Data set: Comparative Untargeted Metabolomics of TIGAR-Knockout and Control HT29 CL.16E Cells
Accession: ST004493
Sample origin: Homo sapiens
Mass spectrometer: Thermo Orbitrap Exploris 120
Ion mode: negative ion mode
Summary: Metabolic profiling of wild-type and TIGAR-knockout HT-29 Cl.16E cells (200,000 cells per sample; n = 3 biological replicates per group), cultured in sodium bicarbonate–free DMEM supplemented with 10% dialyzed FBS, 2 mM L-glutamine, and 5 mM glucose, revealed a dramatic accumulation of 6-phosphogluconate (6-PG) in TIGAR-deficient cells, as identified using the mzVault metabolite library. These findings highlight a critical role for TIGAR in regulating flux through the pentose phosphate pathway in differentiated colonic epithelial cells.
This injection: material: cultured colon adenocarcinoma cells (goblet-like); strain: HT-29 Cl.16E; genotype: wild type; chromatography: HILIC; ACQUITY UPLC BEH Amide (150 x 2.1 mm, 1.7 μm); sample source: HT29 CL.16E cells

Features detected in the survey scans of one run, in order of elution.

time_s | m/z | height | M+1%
386 | 112.9611 | 1.8e6 | -
386 | 172.9579 | 1.7e6 | -
386 | 176.9359 | 1.2e6 | -
386 | 198.0327 | 1.1e6 | -
386 | 173.0092 | 1.3e6 | -
386 | 478.9774 | 4.8e5 | -
386 | 133.0143 | 1.1e6 | -
387 | 116.9285 | 1.6e6 | -
387 | 325.1844 | 8.2e5 | -
387 | 216.9575 | 5.9e5 | -
387 | 294.9349 | 5.7e5 | -
388 | 154.9751 | 2.5e6 | -
388 | 172.9579 | 1.9e6 | -
388 | 310.9299 | 1.1e6 | -
389 | 176.9359 | 9.7e5 | -
391 | 95.9802 | 1.2e6 | -
391 | 133.0143 | 9.8e5 | -
391 | 164.9550 | 2.6e6 | 5
391 | 172.9579 | 2.2e6 | -
391 | 116.9286 | 1.8e6 | -
391 | 198.0327 | 1.2e6 | -
392 | 133.0143 | 1.1e6 | -
393 | 136.9646 | 1.6e6 | -
394 | 198.9833 | 6.2e5 | -
394 | 96.9601 | 1.1e6 | -
394 | 154.9752 | 2.0e6 | -
394 | 176.9359 | 9.1e5 | -
395 | 336.9276 | 6.3e5 | -
396 | 172.9579 | 2.5e6 | -
396 | 176.9359 | 9.6e5 | -
397 | 198.0327 | 1.1e6 | -
397 | 253.9239 | 4.9e5 | -
398 | 192.9114 | 8.4e5 | -
398 | 313.8907 | 8.9e5 | -
398 | 156.9363 | 4.8e5 | -
399 | 154.9751 | 2.0e6 | -
399 | 196.9943 | 1.1e6 | -
399 | 164.9550 | 3.0e6 | -
399 | 112.9611 | 1.9e6 | -
399 | 175.9465 | 5.7e5 | -
400 | 172.9579 | 2.9e6 | -
400 | 330.9017 | 1.3e6 | -
400 | 390.8679 | 1.0e6 | -
400 | 176.8953 | 7.0e5 | -
400 | 312.8911 | 5.8e6 | -
400 | 235.9133 | 1.7e6 | -
400 | 236.9105 | 1.2e6 | -
401 | 154.9474 | 3.2e6 | -
402 | 182.9671 | 6.5e5 | -
402 | 154.9474 | 3.7e6 | -
402 | 605.1937 | 1.2e6 | 23
403 | 154.9754 | 1.7e6 | -
403 | 77.9696 | 6.2e5 | -
404 | 182.9674 | 6.8e5 | -
404 | 154.9474 | 3.9e6 | -
404 | 172.9579 | 3.3e6 | -
405 | 112.9611 | 1.8e6 | -
405 | 196.9943 | 1.4e6 | -
406 | 252.9243 | 4.2e6 | -
406 | 164.9550 | 2.5e6 | -
406 | 372.8573 | 1.7e6 | 22
406 | 196.8949 | 1.4e6 | -
406 | 192.9114 | 9.4e5 | -
407 | 111.0088 | 5.8e6 | -
407 | 154.0622 | 7.1e5 | -
407 | 294.8805 | 3.9e6 | -
407 | 134.0472 | 7.6e5 | -
407 | 173.0092 | 1.1e6 | -
407 | 198.9833 | 6.6e5 | -
407 | 137.9406 | 6.3e5 | -
407 | 154.9474 | 4.3e6 | -
407 | 112.9611 | 1.8e6 | -
407 | 176.8953 | 6.4e5 | -
408 | 182.9672 | 7.3e5 | -
408 | 136.9646 | 6.5e5 | -
409 | 202.0788 | 1.4e6 | -
409 | 295.8801 | 6.1e5 | -
409 | 154.9474 | 4.3e6 | -
410 | 198.0327 | 1.0e6 | -
411 | 182.9663 | 6.6e5 | -
412 | 111.0088 | 6.0e6 | -
412 | 135.9451 | 1.6e6 | -
412 | 196.9943 | 1.5e6 | -
412 | 314.8880 | 6.2e5 | -
413 | 164.9550 | 2.8e6 | -
413 | 112.9611 | 1.7e6 | -
413 | 154.9751 | 1.3e6 | -
413 | 176.8953 | 7.1e5 | -
413 | 258.9501 | 1.6e6 | -
413 | 154.0622 | 1.2e6 | -
413 | 88.9880 | 5.4e5 | -
413 | 273.8832 | 5.1e5 | -
413 | 96.9696 | 6.4e6 | -
413 | 154.9474 | 5.3e6 | -
413 | 339.1993 | 1.1e6 | -
414 | 195.9058 | 2.7e6 | -
414 | 304.0610 | 2.1e6 | -
414 | 77.9696 | 6.2e5 | -
414 | 96.9696 | 5.8e6 | -
415 | 111.0088 | 4.5e6 | -
415 | 116.9286 | 2.8e6 | -
415 | 154.0622 | 1.8e6 | -
416 | 112.9611 | 1.6e6 | -
416 | 236.9528 | 5.6e5 | -
416 | 153.0669 | 1.3e6 | 10
417 | 173.0091 | 6.5e5 | -
417 | 153.0670 | 1.6e6 | -
417 | 133.0143 | 1.0e6 | -
417 | 89.0428 | 6.1e5 | -
417 | 174.9547 | 5.3e5 | -
418 | 154.0622 | 2.1e6 | -
419 | 164.9550 | 2.9e6 | -
419 | 112.9611 | 1.7e6 | -
419 | 154.0622 | 2.1e6 | -
419 | 135.9451 | 8.7e5 | -
420 | 96.9696 | 4.9e6 | -
420 | 196.9943 | 2.3e6 | -
420 | 95.9802 | 1.7e6 | -
420 | 233.9243 | 5.2e5 | -
420 | 78.9590 | 4.4e6 | -
420 | 89.0244 | 6.7e5 | -
420 | 208.9346 | 6.4e5 | -
421 | 334.9385 | 4.7e5 | -
421 | 192.9114 | 8.1e5 | -
421 | 77.9696 | 6.4e5 | -
421 | 134.0472 | 5.8e5 | -
421 | 370.8682 | 5.3e5 | -
422 | 306.0766 | 1.1e6 | -
422 | 174.9469 | 3.6e6 | -
423 | 192.0231 | 7.3e5 | -
423 | 198.0327 | 9.8e5 | -
423 | 256.9611 | 7.5e5 | -
423 | 89.0428 | 5.9e5 | -
424 | 154.0622 | 1.7e6 | -
424 | 112.9611 | 1.7e6 | -
424 | 192.9113 | 7.7e5 | -
424 | 135.9451 | 7.5e5 | -
424 | 176.8953 | 6.0e5 | -
424 | 310.9021 | 4.9e5 | -
424 | 272.8832 | 2.5e6 | -
424 | 292.8915 | 1.7e6 | -
424 | 173.0092 | 6.6e5 | -
425 | 154.0623 | 1.6e6 | -
425 | 96.9696 | 4.3e6 | -
426 | 173.9575 | 8.1e5 | -
426 | 156.9442 | 6.5e5 | -
426 | 232.9247 | 3.3e6 | -
426 | 154.0622 | 2.3e6 | -
426 | 155.9470 | 9.6e5 | -
426 | 174.9548 | 5.5e5 | -
426 | 166.9837 | 7.1e5 | -
427 | 196.9943 | 3.5e6 | 4
427 | 178.9838 | 1.2e6 | -
427 | 398.1232 | 4.7e5 | -
427 | 134.0472 | 6.5e5 | -
427 | 221.0307 | 1.4e6 | -
427 | 198.0327 | 8.9e5 | -
429 | 154.0622 | 3.2e6 | -
430 | 116.9596 | 4.5e6 | -
430 | 72.9697 | 2.8e6 | -
430 | 112.9611 | 1.8e6 | -
430 | 134.0472 | 7.4e5 | -
430 | 114.9582 | 5.5e5 | -
431 | 160.9494 | 1.2e6 | -
431 | 198.9052 | 8.6e5 | -
431 | 154.0622 | 1.8e6 | -
432 | 172.9260 | 1.6e6 | -
432 | 160.9494 | 1.5e6 | -
433 | 198.9052 | 1.2e6 | -
434 | 294.8851 | 5.8e5 | -
434 | 160.9494 | 2.1e6 | -
434 | 177.9314 | 5.9e5 | -
434 | 434.7353 | 6.7e5 | -
435 | 154.0622 | 1.3e6 | -
435 | 97.9838 | 7.5e5 | -
435 | 574.6859 | 7.0e5 | -
435 | 712.5977 | 5.9e5 | -
435 | 296.8240 | 5.6e5 | -
435 | 153.0670 | 5.6e5 | -
435 | 376.7878 | 4.9e5 | -
435 | 72.9697 | 4.7e6 | -
435 | 254.8717 | 1.5e6 | -
435 | 338.8150 | 7.2e5 | -
435 | 294.8258 | 4.6e6 | -
435 | 78.9590 | 2.4e6 | -
435 | 198.9053 | 1.4e6 | -
435 | 272.8377 | 1.4e6 | -
435 | 198.0327 | 1.1e6 | -
435 | 328.8042 | 8.0e5 | -
436 | 474.7294 | 2.1e6 | -
436 | 336.8176 | 1.9e6 | -
436 | 614.6398 | 9.3e5 | -
436 | 320.8226 | 7.1e5 | -
436 | 150.9471 | 6.5e5 | -
436 | 432.7374 | 3.1e6 | 5
436 | 514.6833 | 2.7e6 | -
436 | 172.9260 | 2.0e6 | -
436 | 650.5976 | 1.4e6 | -
436 | 139.9756 | 1.1e6 | -
436 | 270.8487 | 1.0e6 | -
436 | 570.6500 | 9.6e5 | -
436 | 476.7273 | 8.8e5 | -
436 | 97.9838 | 8.0e5 | -
436 | 516.6812 | 6.8e5 | -
436 | 436.7734 | 6.3e5 | -
436 | 788.5093 | 4.9e5 | -
436 | 160.9494 | 2.4e6 | -
436 | 568.6520 | 1.7e6 | -
436 | 156.9135 | 1.3e6 | -
436 | 378.7689 | 7.5e5 | -
436 | 210.8819 | 6.8e5 | -
436 | 546.6729 | 5.5e5 | -
436 | 612.6418 | 1.6e6 | 7
436 | 112.9611 | 1.6e6 | -
436 | 511.7014 | 9.2e5 | -
436 | 593.6474 | 5.4e5 | -
436 | 674.6421 | 4.8e5 | -
437 | 512.6854 | 5.8e6 | 4
437 | 317.8229 | 2.1e6 | 6
437 | 455.7347 | 1.9e6 | 5
437 | 373.7888 | 1.7e6 | 8
437 | 240.8574 | 9.1e5 | -
437 | 74.9678 | 5.0e5 | -
437 | 376.7709 | 5.1e6 | -
437 | 72.9697 | 4.8e6 | -
437 | 392.7833 | 1.1e6 | -
437 | 652.5957 | 9.7e5 | -
437 | 750.5533 | 4.9e5 | -
437 | 326.8152 | 6.4e5 | -
437 | 408.7604 | 6.3e5 | -
437 | 112.9611 | 1.6e6 | -
437 | 238.8652 | 6.9e5 | -
438 | 164.9550 | 2.9e6 | -
439 | 139.9756 | 8.9e5 | -
439 | 95.9802 | 1.1e6 | -
439 | 154.0622 | 1.9e6 | -
440 | 172.9579 | 1.3e6 | -
441 | 154.0622 | 2.5e6 | -
441 | 183.9675 | 1.4e6 | -
442 | 221.0307 | 5.8e5 | -
442 | 196.9943 | 1.1e6 | -
443 | 172.9579 | 1.7e6 | -
443 | 154.9474 | 2.0e6 | -
443 | 154.0622 | 2.5e6 | -
443 | 112.9611 | 1.6e6 | -
444 | 78.9590 | 1.8e6 | -
444 | 138.9415 | 6.5e5 | -
445 | 172.9579 | 1.3e6 | -
445 | 112.9611 | 1.7e6 | -
445 | 95.9802 | 1.2e6 | -
445 | 160.9494 | 1.1e6 | -
446 | 198.0327 | 7.3e5 | -
446 | 116.9596 | 5.3e6 | -
446 | 474.7294 | 5.8e5 | -
446 | 95.9802 | 1.0e6 | -
447 | 154.9155 | 4.5e6 | -
447 | 72.9697 | 3.1e6 | -
447 | 430.7394 | 2.0e6 | 5
447 | 154.0622 | 2.0e6 | -
447 | 156.9135 | 6.4e5 | -
447 | 72.9697 | 3.4e6 | -
447 | 198.9052 | 8.1e5 | -
448 | 160.9494 | 1.3e6 | -
448 | 156.9520 | 8.3e5 | -
448 | 114.9582 | 5.8e5 | -
448 | 498.7092 | 5.5e5 | -
448 | 496.7113 | 1.3e6 | -
449 | 414.7654 | 2.0e6 | 5
449 | 358.7987 | 4.0e6 | 4
449 | 154.0622 | 1.3e6 | -
449 | 480.7374 | 1.6e6 | 8
449 | 178.9340 | 1.4e6 | -
449 | 301.8490 | 1.1e6 | -
449 | 95.9802 | 1.0e6 | -
449 | 194.9080 | 7.7e5 | -
449 | 536.7040 | 5.9e5 | -
449 | 276.8537 | 5.5e6 | 3
449 | 602.6760 | 4.8e5 | -
450 | 398.7914 | 2.6e6 | 4
450 | 138.9415 | 5.9e6 | -
450 | 122.9676 | 2.6e6 | -
450 | 520.7300 | 1.1e6 | -
450 | 342.8248 | 4.7e6 | 3
450 | 464.7634 | 2.2e6 | 6
450 | 78.9590 | 1.3e6 | -
450 | 586.7020 | 7.3e5 | -
450 | 341.8408 | 6.8e5 | -
450 | 423.7867 | 5.4e5 | -
451 | 188.9393 | 3.4e6 | -
451 | 504.7560 | 1.5e6 | -
451 | 194.9080 | 7.6e5 | -
451 | 382.8174 | 3.7e6 | 4
451 | 285.8750 | 1.2e6 | -
451 | 692.6661 | 4.7e5 | 23
451 | 448.7894 | 3.5e6 | -
451 | 156.9520 | 2.5e6 | -
451 | 570.7280 | 1.2e6 | -
451 | 95.9801 | 1.0e6 | -
451 | 325.8676 | 9.3e5 | -
451 | 407.8126 | 7.9e5 | -
451 | 610.7205 | 6.6e5 | -
451 | 447.8054 | 5.5e5 | -
452 | 116.9596 | 2.6e6 | -
452 | 391.8383 | 1.1e6 | -
452 | 450.7872 | 7.8e5 | -
452 | 440.8024 | 5.5e5 | -
452 | 178.9340 | 4.5e6 | -
452 | 488.7821 | 2.3e6 | 6
452 | 676.6921 | 7.5e5 | -
452 | 182.9314 | 5.1e5 | -
452 | 183.9675 | 1.5e6 | -
452 | 140.9397 | 6.0e5 | -
452 | 206.9114 | 1.2e6 | -
452 | 344.8614 | 6.4e5 | -
452 | 222.9238 | 5.8e5 | -
452 | 240.8898 | 5.3e5 | -
453 | 366.8434 | 6.3e6 | 4
453 | 554.7541 | 1.7e6 | -
453 | 594.7466 | 1.3e6 | -
453 | 660.7183 | 1.1e6 | 18
453 | 782.6564 | 5.9e5 | -
453 | 472.8081 | 3.9e6 | 5
453 | 431.8314 | 1.0e6 | -
453 | 619.7446 | 4.9e5 | 37
453 | 375.8647 | 1.6e6 | -
453 | 95.9801 | 1.2e6 | -
453 | 872.6466 | 8.7e5 | 16
453 | 766.6825 | 8.1e5 | -
453 | 497.8033 | 7.5e5 | -
453 | 184.9679 | 6.8e5 | -
453 | 371.8461 | 6.8e5 | 31
454 | 538.7800 | 2.9e6 | -
454 | 644.7443 | 2.1e6 | 17
454 | 246.9041 | 1.2e6 | -
454 | 312.8758 | 9.9e5 | -
454 | 272.9007 | 6.1e5 | -
454 | 378.8644 | 5.6e5 | -
454 | 578.7727 | 1.8e6 | -
454 | 363.8591 | 1.4e6 | -
454 | 424.8284 | 1.4e6 | 29
454 | 383.8554 | 1.2e6 | -
454 | 611.7584 | 5.4e5 | 56
454 | 978.6107 | 4.8e5 | -
454 | 309.8936 | 2.1e6 | 7
454 | 269.9011 | 2.0e6 | -
454 | 603.7710 | 6.7e5 | -
454 | 284.8984 | 2.0e6 | -
454 | 750.7085 | 1.4e6 | -
454 | 636.7572 | 1.1e6 | 21
454 | 709.7357 | 9.7e5 | -
454 | 689.7394 | 8.9e5 | 42
454 | 328.8882 | 8.0e5 | -
454 | 684.7368 | 7.8e5 | -
454 | 795.7037 | 5.1e5 | -
454 | 697.7261 | 4.9e5 | -
454 | 717.7226 | 4.7e5 | 51
455 | 856.6726 | 1.5e6 | 16
455 | 183.9675 | 1.3e6 | -
455 | 664.7406 | 5.5e5 | 63
455 | 311.8811 | 5.3e5 | -
455 | 790.7008 | 4.9e5 | -
455 | 164.9549 | 2.8e6 | -
455 | 962.6364 | 9.2e5 | -
455 | 656.7535 | 7.0e5 | 36
455 | 342.8825 | 6.9e5 | -
455 | 89.0428 | 6.4e5 | -
456 | 742.7216 | 6.4e5 | 28
456 | 562.7987 | 3.9e6 | -
456 | 415.8574 | 1.8e6 | -
456 | 112.0517 | 1.7e6 | -
456 | 681.7524 | 1.3e6 | 28
456 | 702.7478 | 6.0e5 | -
456 | 469.8238 | 5.8e5 | -
456 | 583.7752 | 5.1e5 | -
456 | 481.8294 | 1.3e6 | -
456 | 762.7178 | 6.0e5 | 61
456 | 628.7704 | 5.1e6 | 10
456 | 522.8060 | 4.9e6 | 7
456 | 154.9474 | 2.1e6 | -
457 | 754.7308 | 1.1e6 | -
457 | 787.7166 | 9.0e5 | -
457 | 595.7846 | 7.6e5 | 59
457 | 575.7883 | 7.4e5 | -
457 | 408.8544 | 5.3e6 | -
457 | 375.8689 | 3.2e6 | -
457 | 807.7132 | 8.1e5 | 24
457 | 860.6951 | 6.6e5 | -
457 | 355.8721 | 3.9e6 | 9
457 | 648.7667 | 1.4e6 | -
457 | 880.6910 | 6.6e5 | -
457 | 668.7630 | 1.5e6 | -
457 | 190.9550 | 1.4e6 | -
457 | 701.7487 | 1.3e6 | -
457 | 264.9084 | 4.7e5 | -
458 | 840.6987 | 3.7e6 | 13
458 | 734.7347 | 3.0e6 | -
458 | 946.6627 | 1.9e6 | 18
458 | 409.3561 | 7.5e5 | -
458 | 913.6769 | 5.3e5 | -
458 | 924.6796 | 4.8e5 | -
